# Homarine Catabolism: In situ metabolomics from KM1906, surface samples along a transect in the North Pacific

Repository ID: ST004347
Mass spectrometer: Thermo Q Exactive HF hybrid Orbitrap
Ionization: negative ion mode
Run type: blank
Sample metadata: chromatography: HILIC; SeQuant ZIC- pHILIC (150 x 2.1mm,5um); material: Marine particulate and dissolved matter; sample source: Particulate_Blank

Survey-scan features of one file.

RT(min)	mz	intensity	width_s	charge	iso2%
17.66	163.062	3.7e5	6	-	-
17.66	171.067	3.4e5	7	-	-
17.66	122.035	3.3e5	15	-	-
17.66	118.040	3.3e5	6	-	-
17.66	150.066	3.0e5	14	-	-
17.66	123.055	2.8e5	69	-	-
17.66	157.051	2.8e5	6	-	-
17.66	133.051	2.4e5	7	-	-
17.66	147.067	2.3e5	7	-	-
17.66	187.062	1.6e5	14	-	-
17.66	172.062	1.5e5	13	-	-
17.66	184.062	1.2e5	10	-	-
17.66	225.089	1.1e5	15	-	-
17.66	227.012	9.8e4	41	-	-
17.66	89.013	9.2e4	7	-	-
17.66	210.078	8.4e4	7	-	-
17.66	138.030	6.6e4	15	-	-
17.66	128.034	5.5e4	12	-	-
17.68	108.019	2.2e5	15	-	-
17.68	111.055	2.0e5	15	-	-
17.68	84.019	1.2e5	11	-	-
17.68	174.954	7.8e4	8	-	-
17.68	165.041	5.5e4	9	-	-
17.71	212.240	6.7e4	6	-	-
17.71	151.050	6.1e4	14	-	-
17.74	195.947	1.0e5	16	-	-
17.74	325.184	6.3e4	27	-	-
17.75	107.043	2.4e5	33	-	-
17.75	165.077	1.0e5	47	-	-
17.75	119.060	7.5e4	41	-	-
17.75	89.013	5.8e4	6	-	-
17.77	166.951	9.3e4	5	-	-
17.78	263.912	6.8e4	6	-	-
17.78	178.061	6.0e4	15	-	-
17.80	214.080	3.9e5	53	1	-
17.81	61.001	1.7e5	13	-	-
17.81	61.036	6.7e4	19	-	-
17.81	136.978	6.5e4	8	-	-
17.83	196.922	1.1e5	16	-	-
17.83	276.839	9.2e4	13	-	-
17.83	63.961	5.7e4	10	-	-
17.83	179.941	4.9e4	8	-	-
17.84	318.852	1.3e5	14	-	-
17.84	116.949	7.1e4	26	-	-
17.86	260.861	3.0e5	15	1	-
17.86	240.896	1.3e5	11	-	-
17.86	139.432	9.4e4	14	-	-
17.86	143.070	6.6e4	7	-	-
17.86	88.003	5.5e4	6	-	-
17.87	146.920	1.3e5	12	-	-
17.87	249.876	6.4e4	8	-	-
17.87	198.905	6.4e4	15	-	-
17.89	115.039	1.7e5	296	-	-
17.89	190.073	1.3e5	13	-	-
17.89	94.029	1.2e5	4	-	-
17.89	152.046	1.2e5	40	-	-
17.89	260.874	1.1e5	17	-	-
17.89	300.854	7.9e4	14	-	-
17.89	167.927	7.6e4	16	-	-
17.89	120.019	7.5e4	16	-	-
17.89	160.062	6.3e4	11	-	-
17.89	162.967	4.6e4	7	-	-
17.90	278.872	1.6e5	14	-	-
17.90	139.930	1.2e5	9	-	-
17.90	108.056	9.3e4	26	-	-
17.90	191.093	9.2e4	33	-	-
17.90	93.017	5.5e4	7	-	-
17.92	157.051	3.3e5	29	-	-
17.92	61.017	3.0e5	5	-	-
17.92	212.235	1.1e5	27	-	-
17.92	204.911	7.6e4	15	-	-
17.92	180.957	6.1e4	20	-	-
17.92	162.030	4.7e4	5	-	-
17.93	61.017	1.7e5	7	-	-
17.93	166.951	7.7e4	14	-	-
17.95	100.984	2.2e5	174	-	-
17.95	185.083	8.1e4	17	-	-
17.95	94.992	5.2e4	7	-	-
17.95	283.630	4.8e4	28	-	-
17.96	157.011	9.6e4	24	-	-
17.96	123.901	8.5e4	70	-	-
17.96	123.981	4.7e4	8	-	-
17.98	163.062	4.5e5	26	-	-
17.98	122.035	4.0e5	19	-	-
17.98	105.045	3.9e5	18	-	-
17.98	110.035	2.8e5	29	-	-
17.98	175.062	2.8e5	20	-	-
17.98	162.066	2.6e5	21	-	-
17.98	138.066	2.0e5	5	-	-
17.98	198.078	1.7e5	18	-	-
17.98	146.035	1.5e5	5	-	-
17.98	166.061	1.3e5	20	-	-
17.98	228.089	1.1e5	22	-	-
17.98	191.057	8.9e4	18	-	-
17.98	174.066	7.9e4	21	-	-
17.98	159.030	7.6e4	9	-	-
17.98	196.946	7.6e4	10	-	-
17.98	243.100	7.4e4	11	-	-
17.98	164.082	6.9e4	44	-	-
17.98	147.030	6.8e4	12	-	-
